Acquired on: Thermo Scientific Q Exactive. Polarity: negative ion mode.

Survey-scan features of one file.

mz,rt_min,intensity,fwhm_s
809.483,14.71,4.0e5,14
723.024,14.71,3.0e5,12
149.055,14.71,3.0e5,16
735.005,14.71,2.7e5,9
469.360,14.73,8.4e5,13
551.453,14.73,5.6e5,9
778.990,14.73,3.0e5,8
694.004,14.73,2.9e5,31
858.512,14.73,1.5e5,7
468.697,14.75,8.5e5,35
849.980,14.75,6.3e5,16
635.014,14.75,5.2e5,39
265.074,14.75,1.2e5,11
732.014,14.78,5.5e5,31
977.019,14.78,4.8e5,7
411.990,14.78,4.5e5,19
780.501,14.78,4.0e5,9
570.986,14.78,4.0e5,11
918.978,14.78,3.6e5,11
592.028,14.78,3.3e5,7
534.493,14.78,1.3e5,8
471.008,14.78,1.2e5,17
70.586,14.78,1.2e5,35
616.996,14.78,1.1e5,15
879.001,14.80,8.6e5,24
604.516,14.80,6.8e5,8
550.609,14.80,5.0e5,33
928.031,14.80,3.6e5,20
307.997,14.80,1.6e5,15
714.418,14.80,1.5e5,27
823.007,14.82,4.0e5,15
696.989,14.82,3.6e5,11
972.981,14.82,3.3e5,9
690.992,14.82,1.4e5,9
470.357,14.82,1.4e5,8
526.987,14.84,4.3e5,14
887.029,14.84,4.0e5,16
776.007,14.84,3.8e5,24
891.484,14.84,3.7e5,18
225.994,14.84,3.0e5,20
140.910,14.84,1.3e5,13
920.502,14.87,3.6e5,15
961.005,14.87,2.9e5,20
504.995,14.87,1.8e5,12
698.498,14.89,6.1e5,25
124.001,14.89,5.8e5,49
82.003,14.91,6.1e5,5
674.495,14.91,4.8e5,5
949.019,14.91,3.4e5,8
879.502,14.93,4.6e5,11
120.020,14.93,1.8e5,22
388.273,14.93,1.7e5,39
201.020,14.93,1.6e5,8
949.519,14.93,1.3e5,6
785.515,14.93,1.3e5,8
690.993,14.96,3.3e5,8
633.494,14.96,3.1e5,9
255.233,14.96,1.4e5,24
87.045,14.96,1.1e5,11
308.031,14.98,6.8e5,20
305.855,14.98,2.8e5,41
798.545,15.00,3.2e5,8
221.030,15.00,2.7e5,26
537.016,15.01,8.4e5,45
862.505,15.01,5.6e5,5
905.009,15.01,3.7e5,12
101.060,15.01,3.2e5,4
121.014,15.01,2.9e5,3
703.512,15.01,1.7e5,14
390.033,15.02,8.3e5,23
533.991,15.02,7.7e5,10
633.543,15.02,5.6e5,27
890.981,15.02,4.9e5,13
780.501,15.02,4.7e5,13
903.504,15.02,4.6e5,7
97.026,15.02,1.9e5,55
987.011,15.02,1.9e5,16
472.003,15.02,1.7e5,5
551.445,15.02,7.3e5,34
82.003,15.02,6.9e5,15
703.011,15.02,6.7e5,4
797.500,15.02,5.3e5,10
570.986,15.02,2.8e5,5
810.525,15.02,1.5e5,4
472.036,15.03,7.8e5,26
687.019,15.03,5.4e5,8
662.008,15.03,5.1e5,7
972.983,15.03,4.5e5,2
920.502,15.03,4.0e5,6
686.476,15.03,4.0e5,3
715.652,15.03,3.3e5,7
85.595,15.03,1.3e5,22
944.005,15.03,6.5e5,3
867.016,15.03,5.8e5,4
908.017,15.03,5.8e5,5
838.501,15.03,5.7e5,13
493.993,15.03,5.6e5,27
839.546,15.03,4.2e5,2
741.003,15.03,4.1e5,2
826.516,15.03,3.2e5,10
364.978,15.03,2.4e5,2
821.503,15.04,7.1e5,9
715.497,15.04,4.8e5,5
575.494,15.04,4.0e5,6
962.549,15.04,4.0e5,4
844.962,15.04,3.2e5,6
196.994,15.04,2.8e5,3
576.998,15.04,1.9e5,32
632.529,15.05,4.8e5,3
120.020,15.05,3.5e5,2
714.426,15.05,3.3e5,5
292.003,15.06,3.7e5,6
129.092,15.06,1.2e5,2
921.548,15.07,3.2e5,6
366.964,15.07,1.1e5,4
674.538,15.07,6.2e5,9
961.966,15.07,3.0e5,4
387.784,15.07,2.8e5,5
817.007,15.07,1.5e5,6
776.007,15.08,1.7e5,3
612.974,15.08,1.3e5,4
143.107,15.08,3.2e5,4
699.000,15.09,2.9e5,2
933.027,15.09,4.8e5,8
632.516,15.09,3.8e5,2
563.012,15.09,3.7e5,3
744.514,15.09,1.8e5,4
949.018,15.09,1.7e5,5
388.273,15.09,1.7e5,6
550.610,15.10,6.4e5,2
305.855,15.10,1.7e5,13
703.512,15.10,1.7e5,4
779.963,15.10,1.6e5,3
307.997,15.10,1.4e5,4
826.015,15.10,7.9e5,2
470.357,15.10,1.2e5,3
728.020,15.11,5.8e5,10
810.524,15.11,1.6e5,3
783.025,15.11,1.6e5,2
551.442,15.12,7.4e5,5
879.962,15.12,3.2e5,4
750.978,15.12,1.8e5,2
785.014,15.12,6.8e5,3
633.540,15.12,5.6e5,5
674.495,15.12,4.8e5,2
390.000,15.12,3.8e5,2
974.029,15.12,3.2e5,5
715.650,15.12,3.1e5,5
985.505,15.12,1.7e5,2
322.001,15.12,1.7e5,2
757.541,15.12,1.4e5,5
867.016,15.13,7.9e5,1
963.050,15.13,6.6e5,6
659.000,15.13,4.8e5,2
155.032,15.13,3.0e5,3
89.024,15.13,3.0e5,3
550.627,15.13,5.4e5,2
509.987,15.13,4.5e5,3
895.016,15.13,4.3e5,2
592.492,15.13,3.7e5,2
691.185,15.13,3.1e5,10
972.981,15.13,2.8e5,3
914.983,15.13,1.6e5,2
577.548,15.13,1.6e5,27
744.012,15.14,6.3e5,25
374.004,15.14,3.8e5,4
101.060,15.14,3.3e5,2
97.026,15.14,3.0e5,3
856.975,15.14,1.7e5,2
756.999,15.14,1.5e5,3
662.009,15.14,7.1e5,1
798.546,15.14,4.7e5,2
180.041,15.14,3.4e5,2
754.974,15.14,1.8e5,4
797.961,15.14,1.6e5,6
781.003,15.14,1.4e5,4
85.595,15.14,1.3e5,11
619.019,15.15,5.7e5,8
226.027,15.15,1.5e5,3
698.498,15.15,7.0e5,3
668.976,15.15,1.6e5,2
532.983,15.15,1.5e5,2
961.965,15.16,2.2e5,4
986.009,15.16,8.2e5,32
973.527,15.16,7.0e5,9
632.529,15.16,5.0e5,3
714.429,15.16,3.5e5,3
962.550,15.16,2.7e5,7
850.484,15.16,2.4e5,3
944.506,15.17,3.2e5,2
242.964,15.17,2.9e5,2
633.556,15.17,2.2e5,2
446.979,15.17,1.6e5,3
851.025,15.17,6.7e5,29
616.496,15.18,5.9e5,9
646.018,15.18,3.5e5,3
614.985,15.18,1.6e5,3
493.993,15.18,6.4e5,10
808.980,15.18,6.1e5,2
718.045,15.18,4.9e5,8
921.548,15.18,3.5e5,3
839.545,15.18,3.1e5,5
533.991,15.19,6.8e5,2
662.009,15.19,6.3e5,5
282.974,15.19,2.6e5,8
687.019,15.19,6.1e5,4
633.545,15.19,5.9e5,2
608.989,15.19,3.8e5,2
928.031,15.19,3.2e5,6
140.909,15.19,1.5e5,9
945.007,15.19,1.4e5,4
551.448,15.20,8.6e5,3
756.499,15.20,4.6e5,9
949.019,15.20,3.9e5,6
209.999,15.20,3.5e5,5
797.962,15.20,3.2e5,4
768.483,15.20,2.7e5,6
261.978,15.20,1.5e5,2
570.987,15.20,1.3e5,4
72.072,15.20,1.0e5,4
892.024,15.20,5.7e5,2
890.981,15.20,4.7e5,3
675.039,15.20,3.0e5,2
690.992,15.20,2.6e5,2
417.321,15.20,1.6e5,3
862.002,15.21,8.4e5,12
810.023,15.21,7.9e5,4
554.039,15.21,6.7e5,21
785.515,15.21,4.4e5,5
686.477,15.21,3.1e5,5
633.494,15.21,2.7e5,7
693.976,15.21,2.7e5,5
809.484,15.21,2.3e5,4
82.003,15.21,5.2e5,2
374.004,15.21,3.5e5,3
698.999,15.21,1.4e5,3
366.964,15.21,1.2e5,2
703.512,15.22,3.2e5,2
846.028,15.22,5.0e5,3
701.022,15.22,4.8e5,5
974.027,15.22,3.1e5,4
897.498,15.23,4.5e5,55
632.530,15.23,4.3e5,3
714.430,15.23,3.2e5,3
569.005,15.23,1.7e5,6
550.622,15.23,7.1e5,3
621.007,15.23,4.5e5,1
764.026,15.23,3.0e5,3
867.517,15.23,3.0e5,3
673.027,15.23,2.9e5,5
155.032,15.23,2.4e5,9
717.014,15.23,1.3e5,4
887.029,15.24,4.5e5,3
977.019,15.24,3.4e5,4
856.975,15.24,1.6e5,5
568.009,15.24,6.1e5,4
650.011,15.24,4.9e5,5
823.007,15.24,3.7e5,2
732.015,15.24,3.5e5,5
226.027,15.24,3.3e5,3
733.012,15.24,2.7e5,3
715.957,15.24,2.3e5,5
471.008,15.24,1.5e5,5
118.041,15.24,1.5e5,4
529.986,15.24,1.4e5,4
113.993,15.24,1.2e5,4
987.011,15.25,2.9e5,4
509.988,15.25,2.4e5,2
143.107,15.26,3.3e5,96
633.534,15.26,3.2e5,3
836.976,15.26,3.2e5,4
632.951,15.27,7.9e5,7
486.006,15.27,6.6e5,5
468.712,15.27,6.3e5,2
895.017,15.27,6.2e5,4
659.000,15.27,3.9e5,3
899.009,15.27,3.0e5,3
534.492,15.27,2.6e5,3
809.483,15.27,1.4e5,2
97.026,15.27,1.2e5,3
82.003,15.27,5.6e5,2
754.973,15.27,4.0e5,5
814.017,15.27,2.6e5,5
670.906,15.27,2.2e5,2
632.535,15.27,1.5e5,2
662.510,15.27,1.3e5,2
944.506,15.28,2.5e5,5
387.262,15.28,7.3e5,3
313.104,15.28,5.6e5,6
389.290,15.28,5.5e5,17
575.494,15.28,5.2e5,3
576.998,15.28,3.2e5,2
196.994,15.28,2.7e5,4
727.478,15.28,2.5e5,3
832.980,15.28,2.5e5,5
562.971,15.28,2.4e5,6
955.985,15.28,2.2e5,2
141.235,15.28,2.2e5,2
746.986,15.28,1.2e5,3
510.024,15.29,6.8e5,16
360.989,15.29,6.0e5,12
657.497,15.29,5.6e5,7
739.500,15.29,5.1e5,3
778.991,15.29,3.8e5,6
873.982,15.29,3.1e5,4
664.981,15.29,2.8e5,2
694.003,15.29,2.4e5,4
785.515,15.29,1.7e5,3
626.943,15.29,1.1e5,5
533.991,15.29,6.9e5,5
590.966,15.29,4.2e5,6
417.322,15.29,2.8e5,2
508.963,15.29,2.7e5,2
570.986,15.29,2.6e5,2
779.961,15.29,1.9e5,5
768.483,15.29,1.0e5,1
668.977,15.30,4.4e5,3
672.969,15.30,4.0e5,5
472.003,15.30,2.9e5,2
135.045,15.30,2.8e5,4
791.980,15.30,2.7e5,6
645.474,15.30,2.4e5,5
680.956,15.30,4.0e5,7
709.978,15.30,3.2e5,5
750.979,15.30,3.2e5,6
623.967,15.30,2.1e5,2
844.963,15.31,4.1e5,4
926.964,15.31,3.9e5,7
627.975,15.31,3.9e5,3
586.973,15.31,2.7e5,3
553.987,15.31,2.2e5,1
366.965,15.31,2.2e5,2
550.611,15.31,2.0e5,2
284.962,15.31,2.0e5,5
494.994,15.31,1.9e5,2
305.855,15.31,1.7e5,5
442.992,15.31,4.0e5,8
429.023,15.31,2.1e5,5
836.947,15.31,1.8e5,2
554.010,15.31,1.7e5,5
142.996,15.32,7.6e5,22
696.988,15.32,6.0e5,7
468.945,15.32,5.9e5,9
614.985,15.32,5.6e5,7
762.960,15.32,3.0e5,5
594.989,15.32,2.7e5,3
512.985,15.32,2.0e5,3
693.975,15.32,1.9e5,2
860.994,15.32,1.9e5,5
115.076,15.32,3.2e5,31
278.986,15.32,2.8e5,16
462.937,15.32,2.7e5,9
544.940,15.32,2.5e5,2
521.969,15.32,2.1e5,2
582.965,15.32,1.7e5,3
550.949,15.33,7.3e5,6
532.982,15.33,5.6e5,7
307.997,15.33,3.3e5,8
171.139,15.33,2.7e5,161
658.975,15.33,2.3e5,6
116.928,15.33,2.1e5,2
224.999,15.33,1.7e5,4
158.989,15.33,3.9e5,40
387.275,15.33,3.6e5,4
227.086,15.33,2.9e5,31
149.055,15.33,2.3e5,51
588.903,15.33,2.2e5,8
469.347,15.33,2.0e5,3
390.000,15.34,4.2e5,9
450.979,15.34,4.2e5,10
426.960,15.34,2.1e5,7
635.990,15.34,1.3e5,3
524.995,15.34,2.3e5,7
672.943,15.34,1.2e5,4
105.989,15.35,2.2e5,2
267.090,15.35,2.0e5,8
141.052,15.35,1.7e5,4
633.954,15.35,1.3e5,3
345.220,15.35,1.1e5,4
201.020,15.36,5.0e5,7
142.075,15.36,3.2e5,5
428.067,15.36,1.4e5,4
185.076,15.36,1.3e5,5
203.033,15.36,1.2e5,3
368.976,15.37,4.9e5,14
82.003,15.37,4.0e5,7
265.074,15.37,3.2e5,6
506.900,15.37,2.0e5,10
258.047,15.37,1.6e5,4
141.067,15.37,7.9e5,2
122.022,15.37,5.7e5,19
225.994,15.37,4.3e5,9
386.788,15.37,2.4e5,4
140.909,15.37,1.2e5,11
516.950,15.37,1.1e5,3
120.016,15.38,8.4e5,7
180.037,15.38,7.6e5,6
182.012,15.38,4.0e5,18
242.965,15.38,3.3e5,18
89.024,15.38,3.1e5,5
